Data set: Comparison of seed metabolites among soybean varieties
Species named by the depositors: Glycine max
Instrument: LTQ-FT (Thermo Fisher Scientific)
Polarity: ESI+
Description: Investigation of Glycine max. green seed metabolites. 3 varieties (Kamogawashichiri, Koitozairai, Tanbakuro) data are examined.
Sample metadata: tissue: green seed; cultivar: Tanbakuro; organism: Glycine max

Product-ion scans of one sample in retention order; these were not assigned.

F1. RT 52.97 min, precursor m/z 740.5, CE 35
m/z	int (%)
306.3	100.0
337.4	41.6
595.5	50.2
596.6	21.2
597.6	13.6
598.4	4.9
599.4	9.3
629.6	2.7
706.9	3.1
707.8	6.8
708.9	2.4
721.8	8.6
722.6	4.7

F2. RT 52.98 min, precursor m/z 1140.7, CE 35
m/z	int (%)
914.6	2.3
1010.5	4.1
1011.6	2.4
1053.7	3.5
1054.6	2.3
1081.6	100.0
1082.7	60.6
1083.7	19.5
1084.7	7.5
1111.8	2.0
1121.7	38.8
1122.7	24.2
1123.7	8.4
1124.7	2.4

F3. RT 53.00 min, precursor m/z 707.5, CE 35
m/z	int (%)
317.4	3.1
577.3	2.5
595.5	100.0
596.6	19.7

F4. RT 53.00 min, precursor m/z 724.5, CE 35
m/z	int (%)
317.3	3.4
595.5	100.0
596.5	3.4
707.3	24.9

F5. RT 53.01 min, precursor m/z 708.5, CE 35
m/z	int (%)
317.3	3.7
577.5	2.1
595.5	100.0
596.5	36.4
597.6	10.8

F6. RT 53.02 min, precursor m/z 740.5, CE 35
m/z	int (%)
306.3	100.0
307.4	2.2
337.4	34.1
595.4	40.4
596.5	21.9
597.5	16.2
598.7	10.9
599.6	5.6
600.4	6.4
609.4	2.1
626.3	2.3
629.0	2.5
707.5	3.2
721.9	7.3
722.5	3.0

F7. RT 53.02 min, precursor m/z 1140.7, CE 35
m/z	int (%)
1010.5	4.9
1053.7	4.0
1054.7	4.1
1081.7	100.0
1082.7	52.1
1083.6	25.3
1084.6	6.0
1111.8	2.4
1121.7	35.2
1122.7	19.4
1123.6	8.0
1124.7	3.2

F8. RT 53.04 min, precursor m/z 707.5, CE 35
m/z	int (%)
317.3	4.6
595.5	100.0
596.5	21.7

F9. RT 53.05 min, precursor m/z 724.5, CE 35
m/z	int (%)
317.4	2.0
595.4	100.0
707.4	29.4

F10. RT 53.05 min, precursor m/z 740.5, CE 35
m/z	int (%)
261.4	3.7
306.4	100.0
307.4	3.2
317.5	3.4
336.8	3.4
337.5	28.3
404.3	2.4
516.0	2.5
595.5	52.1
596.5	14.6
597.5	26.2
598.5	6.3
599.5	12.5
600.6	5.8
627.6	7.1
628.7	3.4
629.5	6.1
708.2	3.6
722.2	8.0

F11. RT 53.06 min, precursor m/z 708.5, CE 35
m/z	int (%)
317.4	2.6
595.5	100.0
596.5	39.0
597.6	10.7
613.5	2.3

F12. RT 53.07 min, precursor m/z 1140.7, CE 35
m/z	int (%)
1010.7	2.6
1011.7	5.1
1053.7	3.5
1081.6	100.0
1082.7	67.0
1083.7	23.1
1084.8	7.8
1111.7	3.1
1112.8	3.0
1121.7	43.1
1122.8	27.0
1123.7	9.8
1124.6	2.6

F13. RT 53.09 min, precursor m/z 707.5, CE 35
m/z	int (%)
317.5	5.3
539.5	2.2
559.6	2.1
577.7	2.3
595.5	100.0
596.5	22.4

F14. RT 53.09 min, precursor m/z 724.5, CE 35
m/z	int (%)
317.2	2.6
595.5	100.0
596.5	3.7
707.4	25.7

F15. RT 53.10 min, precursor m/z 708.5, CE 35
m/z	int (%)
317.3	3.8
539.5	2.6
577.6	2.4
594.9	6.0
595.5	100.0
596.5	39.2
597.6	14.3
613.6	2.6

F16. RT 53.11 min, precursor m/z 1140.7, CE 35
m/z	int (%)
1010.6	5.6
1011.4	2.4
1053.6	4.6
1081.7	100.0
1082.7	57.3
1083.7	20.8
1084.7	5.9
1111.6	3.1
1121.1	3.5
1121.7	36.7
1122.8	18.9
1123.7	10.6
1124.8	2.3

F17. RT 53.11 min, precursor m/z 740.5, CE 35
m/z	int (%)
306.3	100.0
307.2	2.9
317.3	2.4
337.3	30.9
593.2	2.5
595.5	52.3
596.5	19.6
597.4	24.5
598.5	7.1
599.5	11.0
600.6	3.5
627.4	7.6
629.4	2.7
705.1	2.1
707.6	3.7
721.8	12.4
723.4	2.5

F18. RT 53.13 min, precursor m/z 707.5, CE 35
m/z	int (%)
317.5	2.6
521.4	2.0
577.7	2.6
595.5	100.0
596.5	19.8

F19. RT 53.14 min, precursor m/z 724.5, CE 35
m/z	int (%)
595.5	100.0
596.6	4.0
707.3	21.8

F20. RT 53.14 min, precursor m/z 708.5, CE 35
m/z	int (%)
317.3	3.4
577.6	3.2
595.5	100.0
596.5	38.3
597.6	12.3

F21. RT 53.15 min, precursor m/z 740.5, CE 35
m/z	int (%)
306.3	100.0
317.4	3.3
318.4	3.4
337.4	43.4
371.3	2.7
405.3	2.1
595.4	55.2
596.5	23.3
597.6	18.5
598.5	4.1
599.4	10.7
600.3	3.6
627.5	4.2
628.3	2.6
629.6	3.9
707.5	2.4
721.9	7.1

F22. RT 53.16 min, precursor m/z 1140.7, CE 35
m/z	int (%)
1010.7	5.0
1053.7	3.0
1081.6	100.0
1082.7	51.9
1083.7	21.2
1084.7	5.2
1111.9	4.3
1121.7	30.3
1122.7	17.0
1123.7	9.4
1124.6	2.1

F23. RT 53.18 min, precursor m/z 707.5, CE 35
m/z	int (%)
317.4	4.0
577.7	2.6
595.5	100.0
596.6	19.1

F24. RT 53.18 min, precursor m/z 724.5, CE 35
m/z	int (%)
595.5	100.0
689.7	2.0
706.8	3.3
707.4	19.8

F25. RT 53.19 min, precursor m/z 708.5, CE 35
m/z	int (%)
317.4	4.7
577.5	2.0
595.5	100.0
596.5	40.4
597.6	16.2

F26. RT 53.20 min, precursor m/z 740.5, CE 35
m/z	int (%)
306.5	100.0
308.4	3.1
324.4	2.4
337.4	48.0
373.6	3.4
436.9	2.7
592.4	3.0
595.4	56.8
596.5	23.4
597.6	23.6
598.6	5.4
599.6	16.6
600.5	3.0
613.3	2.2
627.5	4.1
628.4	5.7
629.6	4.4
654.3	3.9
707.4	7.4
709.7	2.3
721.9	8.4
722.9	4.5

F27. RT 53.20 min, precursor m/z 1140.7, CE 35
m/z	int (%)
1010.7	5.9
1011.6	4.0
1053.7	2.8
1054.7	2.1
1081.7	100.0
1082.7	59.8
1083.7	23.9
1084.9	5.1
1111.7	2.7
1121.7	39.8
1122.7	24.0
1123.7	7.6
1124.6	3.8

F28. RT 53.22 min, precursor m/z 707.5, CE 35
m/z	int (%)
317.5	3.8
521.6	2.5
577.6	2.2
595.6	100.0
596.6	21.2

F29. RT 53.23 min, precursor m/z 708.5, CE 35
m/z	int (%)
317.3	2.9
595.5	100.0
596.5	39.4
597.5	13.0

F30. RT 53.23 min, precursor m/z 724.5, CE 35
m/z	int (%)
317.4	4.0
595.5	100.0
596.5	3.4
706.9	4.7
707.5	21.3

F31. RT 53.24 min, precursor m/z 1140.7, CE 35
m/z	int (%)
914.6	2.2
1010.8	4.8
1011.7	4.2
1053.7	2.5
1054.8	2.5
1081.7	100.0
1082.7	52.1
1083.7	22.3
1084.7	4.9
1112.9	2.3
1121.7	42.3
1122.7	26.0
1123.7	9.3
1124.6	3.7

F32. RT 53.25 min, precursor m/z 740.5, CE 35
m/z	int (%)
306.4	100.0
307.4	2.5
317.4	4.1
337.3	36.0
404.4	4.9
571.7	2.3
595.5	68.2
596.4	24.0
597.5	17.0
598.6	9.4
599.6	6.6
600.6	2.2
627.3	8.3
628.3	3.4
629.6	3.0
705.1	2.3
707.6	6.7
722.1	12.6

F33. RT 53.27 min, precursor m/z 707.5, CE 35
m/z	int (%)
317.4	3.5
577.6	2.1
595.5	100.0
596.5	21.1

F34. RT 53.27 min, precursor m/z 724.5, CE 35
m/z	int (%)
317.3	2.6
335.3	2.1
429.3	2.2
595.5	100.0
596.5	2.5
707.3	21.2

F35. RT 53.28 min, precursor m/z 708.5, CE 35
m/z	int (%)
317.4	2.7
595.5	100.0
596.5	35.4
597.7	15.2
663.3	2.0

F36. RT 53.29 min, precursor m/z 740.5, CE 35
m/z	int (%)
306.4	100.0
313.2	3.0
317.4	3.0
327.3	3.4
337.4	38.3
368.4	2.5
404.4	4.0
467.4	2.2
595.4	48.2
596.4	21.4
597.5	17.7
598.5	12.3
599.5	12.2
622.6	2.8
627.5	8.4
628.6	2.2
629.6	5.7
642.6	3.7
704.3	3.9
707.0	2.8
707.6	2.6
721.0	4.1
722.3	17.5

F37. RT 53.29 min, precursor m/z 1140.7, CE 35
m/z	int (%)
1010.6	5.9
1011.7	3.4
1053.8	3.1
1054.9	2.2
1081.0	5.4
1081.7	100.0
1082.7	66.3
1083.7	27.2
1084.8	6.1
1111.6	3.5
1121.7	40.1
1122.7	27.6
1123.8	9.9
1124.7	3.6

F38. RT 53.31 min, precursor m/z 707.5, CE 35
m/z	int (%)
317.4	3.4
595.5	100.0
596.6	23.6
613.7	2.0
689.6	2.1

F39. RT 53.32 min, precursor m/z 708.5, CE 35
m/z	int (%)
317.4	3.2
595.5	100.0
596.5	38.2
597.6	12.7

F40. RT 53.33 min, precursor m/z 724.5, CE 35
m/z	int (%)
595.5	100.0
707.3	21.1

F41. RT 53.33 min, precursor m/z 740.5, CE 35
m/z	int (%)
306.4	100.0
307.4	2.8
337.4	51.5
371.1	2.5
595.4	57.2
596.5	34.0
597.5	16.1
598.6	6.1
599.4	5.3
600.7	8.4
627.5	4.8
628.6	6.3
629.8	6.1
642.6	2.5
689.5	3.0
693.5	2.4
705.3	3.3
721.8	5.3

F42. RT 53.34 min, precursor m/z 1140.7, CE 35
m/z	int (%)
914.6	2.2
1010.6	3.1
1011.6	3.7
1053.6	2.4
1054.7	3.2
1081.7	100.0
1082.7	52.2
1083.7	20.7
1084.7	7.0
1112.8	2.8
1121.6	30.8
1122.7	21.2
1123.9	5.4
1124.7	2.2

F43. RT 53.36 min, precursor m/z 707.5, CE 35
m/z	int (%)
317.3	3.7
521.6	2.0
595.5	100.0
596.5	20.7

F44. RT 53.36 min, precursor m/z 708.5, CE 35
m/z	int (%)
317.5	3.6
595.5	100.0
596.5	37.1
597.6	12.3

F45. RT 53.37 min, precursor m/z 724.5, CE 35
m/z	int (%)
595.5	100.0
596.7	3.4
707.3	21.7

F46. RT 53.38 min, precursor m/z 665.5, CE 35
m/z	int (%)
235.3	24.0
250.5	3.7
265.3	3.2
337.6	2.4
339.3	5.0
379.8	2.5
491.2	4.7
496.3	3.2
499.6	4.9
505.5	3.0
517.9	4.5
538.0	2.7
551.3	37.9
552.2	37.7
553.0	2.2
589.9	5.1
607.3	35.6
608.4	100.0
609.5	8.9
610.5	4.0
611.7	7.5
617.0	2.3
629.4	4.8
634.0	4.4
635.6	3.3
646.9	2.5
647.6	6.9

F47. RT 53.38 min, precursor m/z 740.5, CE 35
m/z	int (%)
306.4	100.0
335.5	2.1
337.3	34.6
372.3	2.5
595.4	53.0
596.6	18.1
597.5	22.1
598.6	6.1
599.4	6.7
626.9	2.9
627.7	8.3
721.9	7.3
722.6	4.2

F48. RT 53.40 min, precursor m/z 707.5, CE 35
m/z	int (%)
317.5	2.9
577.5	2.8
595.5	100.0
596.6	24.8

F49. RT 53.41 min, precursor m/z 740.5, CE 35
m/z	int (%)
306.5	100.0
337.4	36.7
404.3	4.6
522.9	2.6
582.4	2.6
595.4	50.0
596.6	21.3
597.5	17.6
598.7	13.8
599.6	7.0
600.7	2.9
626.6	3.0
627.4	3.9
628.6	4.2
629.9	2.7
633.3	2.6
656.4	2.5
703.4	4.6
707.6	6.5
708.6	2.8
722.1	8.3
723.4	2.4

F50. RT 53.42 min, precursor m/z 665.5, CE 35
m/z	int (%)
235.2	11.1
274.3	2.0
339.2	2.0
371.2	7.2
481.4	3.1
491.6	2.6
495.5	5.0
496.2	4.4
496.9	3.0
504.2	2.9
551.6	42.4
552.4	30.9
553.4	15.0
554.3	2.6
565.8	2.8
567.7	2.5
601.3	3.5
605.7	2.9
607.3	42.7
608.3	100.0
609.6	21.0
615.6	6.1
627.5	2.6
629.4	13.7
634.6	2.3
646.0	3.6

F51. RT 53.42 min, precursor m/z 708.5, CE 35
m/z	int (%)
317.4	3.6
595.5	100.0
596.5	35.7
597.6	13.2
